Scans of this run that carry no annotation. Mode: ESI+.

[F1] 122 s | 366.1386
tall: 322.109; 348.164; 366.139
medium: 115.073; 240.982; 243.099; 243.936; 264.926; 306.282

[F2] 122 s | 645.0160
tall: 510.930; 645.010
medium: 150.057; 365.113; 373.955; 452.794; 518.887; 525.503; 544.214; 586.513

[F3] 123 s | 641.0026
tall: 602.035; 640.994
medium: 334.097; 337.102; 387.299; 472.339; 497.170; 500.924; 565.972; 603.026

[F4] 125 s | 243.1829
tall: 193.134; 243.183
medium: 102.082; 141.953; 167.107; 173.119; 183.913; 202.106; 215.148; 227.013

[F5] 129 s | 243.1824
tall: 243.182
medium: 102.082; 123.118; 141.957; 155.011; 159.966; 164.986; 176.979; 185.986; 221.992

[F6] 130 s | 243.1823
tall: 243.182
medium: 102.087; 123.115
short: 121.096; 128.108; 178.009; 202.093; 202.122; 230.022; 236.958

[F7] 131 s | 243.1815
tall: 243.180
medium: 102.086; 123.110; 128.102; 173.118; 207.141; 222.954
short: 133.088; 197.186; 215.933

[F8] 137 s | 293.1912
tall: 193.136; 202.107; 293.190
medium: 102.090; 117.989; 123.112; 128.105; 196.998; 206.147; 264.936

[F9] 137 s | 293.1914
tall: 193.136; 202.105; 293.190
medium: 102.087; 123.115
short: 124.121; 162.069; 203.111; 243.143; 283.755

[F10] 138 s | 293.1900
tall: 193.136; 202.108; 293.190
medium: 102.088; 123.113; 124.128; 145.048; 192.893; 233.075; 234.170

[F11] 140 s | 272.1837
tall: 272.185
medium: 123.114; 145.048; 162.073; 168.948; 202.111; 231.003; 233.079; 258.168; 269.925

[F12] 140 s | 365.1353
tall: 365.137
medium: 130.997; 214.107; 335.882; 336.955; 344.678; 363.222

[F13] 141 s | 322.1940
tall: 322.195
medium: 84.074; 123.114; 193.135; 202.108; 218.936; 258.963; 260.118; 302.197; 303.047

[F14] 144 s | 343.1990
tall: 202.105; 243.147; 343.201
medium: 123.114; 143.091; 145.044; 163.079; 181.197; 243.031; 341.260

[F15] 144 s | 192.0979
tall: 192.099
medium: 100.986; 125.959; 139.986; 170.944; 179.056
short: 126.994

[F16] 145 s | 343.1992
tall: 202.104; 343.201
medium: 123.112; 143.096; 163.076; 243.146; 301.068; 309.015; 312.062; 341.258

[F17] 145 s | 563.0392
tall: 293.013
medium: 271.028; 294.017; 295.010
short: 156.006; 272.035; 311.023

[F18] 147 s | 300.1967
tall: 123.113; 193.138; 216.121; 300.198
medium: 93.080; 102.085; 123.130; 128.099; 202.104; 298.242

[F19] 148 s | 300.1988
tall: 193.138; 300.199
medium: 102.087; 123.113; 194.138; 202.098; 206.140; 216.121; 242.139
short: 159.062

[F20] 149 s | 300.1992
tall: 193.136; 216.123; 300.201
medium: 123.114; 145.049; 194.141; 202.104; 242.139; 242.864; 261.069

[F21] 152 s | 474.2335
tall: 216.123; 474.234
medium: 123.090; 217.074; 217.133; 270.069; 295.005; 299.160; 302.939; 308.908

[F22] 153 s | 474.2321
tall: 260.112; 474.232
medium: 203.048; 261.110; 429.348
short: 123.108; 159.061; 162.910; 351.993; 403.009

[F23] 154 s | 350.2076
tall: 202.107; 243.147; 350.207
medium: 123.114; 143.089; 203.105; 216.117; 250.161; 256.134; 331.110

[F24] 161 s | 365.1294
tall: 81.063; 158.962; 194.053; 197.037; 198.113; 204.882; 296.940; 323.065; 334.099; 363.033

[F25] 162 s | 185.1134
tall: 185.115
medium: 128.945; 142.955; 142.998; 160.963; 161.974; 162.981; 163.113; 165.941; 179.018

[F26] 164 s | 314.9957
tall: 149.057
medium: 149.032; 150.062; 237.036; 291.018; 314.996
short: 105.028; 194.908; 232.897; 239.028

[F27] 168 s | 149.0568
tall: 149.055
medium: 105.029; 124.949

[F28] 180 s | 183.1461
tall: 156.135; 183.147
medium: 141.956; 155.066; 157.137; 159.078; 159.967; 160.961; 172.053
short: 147.964

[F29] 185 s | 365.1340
tall: 365.134
medium: 84.073; 131.056; 181.018; 215.027; 249.965; 268.920; 273.143; 286.956
short: 310.927

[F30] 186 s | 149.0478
tall: 131.009; 132.002

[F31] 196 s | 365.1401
tall: 365.135
medium: 221.871; 238.936; 262.943; 284.190; 305.891; 323.089; 338.935; 342.259; 343.960

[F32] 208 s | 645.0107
tall: 233.047; 267.978; 392.435; 410.831; 414.100; 538.077; 543.043; 546.613; 582.032; 597.455

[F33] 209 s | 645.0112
tall: 278.089; 482.001; 483.097; 486.832; 512.160; 548.910; 576.942; 580.995; 641.459; 645.014

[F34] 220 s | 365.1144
tall: 222.993; 243.108; 256.996; 276.141; 293.008; 293.199; 298.053; 313.069; 321.054; 345.047

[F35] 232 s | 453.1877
tall: 453.192
medium: 153.017; 212.870; 332.896; 352.895; 363.384; 390.033; 390.804; 409.057; 431.037

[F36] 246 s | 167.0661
tall: 84.954; 125.983; 143.994; 162.007
medium: 102.964; 120.979; 123.089; 143.040; 150.935; 162.994

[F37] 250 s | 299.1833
tall: 299.185
medium: 95.082; 221.949; 227.105; 260.083; 267.064; 276.940; 283.179; 283.242; 297.195

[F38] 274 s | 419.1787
tall: 419.184
medium: 228.927; 231.105; 252.949; 307.085; 326.838; 326.902; 342.999; 348.695; 417.158

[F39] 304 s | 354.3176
tall: 331.299
medium: 113.017; 117.069; 145.099; 226.952; 295.278; 305.970; 313.295; 332.306; 352.316

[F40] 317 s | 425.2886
tall: 425.288
short: 149.019; 149.088; 261.111; 273.999; 350.084; 361.777; 365.130; 367.230; 378.763

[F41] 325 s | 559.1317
tall: 559.131
medium: 373.096
short: 192.053; 207.058; 294.105; 299.007; 357.067; 392.144; 439.771; 501.007

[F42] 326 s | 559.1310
tall: 559.131
short: 223.061; 299.063; 356.071; 357.063; 358.076; 361.029; 372.103; 373.096; 374.095

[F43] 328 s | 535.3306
tall: 307.107; 363.168; 364.180; 419.232; 475.300; 476.300; 497.282
medium: 251.049; 420.236; 498.288

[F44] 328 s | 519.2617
tall: 519.260
medium: 363.174; 364.175; 475.297
short: 171.008; 251.049; 251.136; 266.160; 459.315; 475.984

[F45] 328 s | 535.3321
tall: 251.052; 307.108; 363.171; 364.174; 419.233; 475.298; 476.304; 497.278; 498.274
medium: 420.238

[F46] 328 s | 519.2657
tall: 519.261
medium: 307.113; 363.168; 364.181; 419.237; 475.290
short: 193.099; 476.297; 499.298; 516.386

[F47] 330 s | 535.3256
tall: 363.174; 419.234; 475.297; 497.279
medium: 251.046; 307.105; 363.146; 364.173; 420.235; 476.296

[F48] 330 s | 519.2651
tall: 519.263
medium: 139.979; 307.110; 419.238; 460.390; 475.302
short: 89.051; 351.247; 360.276; 517.424

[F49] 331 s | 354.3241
tall: 313.291; 331.304; 349.319
medium: 89.036; 103.070; 131.084; 132.075; 147.081; 295.277; 332.305

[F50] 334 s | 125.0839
tall: 125.080
medium: 84.062

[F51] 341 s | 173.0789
tall: 173.076
medium: 114.041
short: 167.945

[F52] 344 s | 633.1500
tall: 633.149
medium: 357.069; 371.102; 372.103; 373.099
short: 223.058; 224.063; 225.057; 374.103; 447.128

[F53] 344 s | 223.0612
tall: 200.967; 223.065
medium: 97.097; 153.964; 155.969; 177.953; 182.958; 187.965; 195.129; 207.034

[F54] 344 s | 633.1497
tall: 633.149
medium: 356.073; 373.098
short: 223.067; 225.049; 357.070; 371.108; 372.099; 374.096; 447.113

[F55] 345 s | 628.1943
tall: 223.060; 297.083; 299.062; 355.071; 371.103; 372.104
medium: 167.053; 281.052; 356.069; 373.097

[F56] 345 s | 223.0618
tall: 139.919; 153.954; 157.981; 177.953; 198.978; 200.966; 207.029; 210.008; 223.062
medium: 206.124

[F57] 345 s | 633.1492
tall: 633.151
medium: 225.056; 357.067; 372.106; 373.107; 404.054; 447.114
short: 297.084; 356.074; 431.092

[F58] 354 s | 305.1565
tall: 305.153
medium: 244.121; 280.898; 289.028; 300.994
short: 154.934; 249.075; 252.884; 303.139; 303.313

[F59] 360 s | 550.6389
tall: 95.076; 197.089; 221.129; 224.168; 277.899; 318.868; 368.215; 435.169; 486.814; 487.916

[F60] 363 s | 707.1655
tall: 373.099; 707.167
medium: 299.064; 300.062; 357.062; 365.138; 371.104; 372.105; 374.112; 447.118

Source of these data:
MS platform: maXis
Run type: blank
Dataset: DrugMetabolism
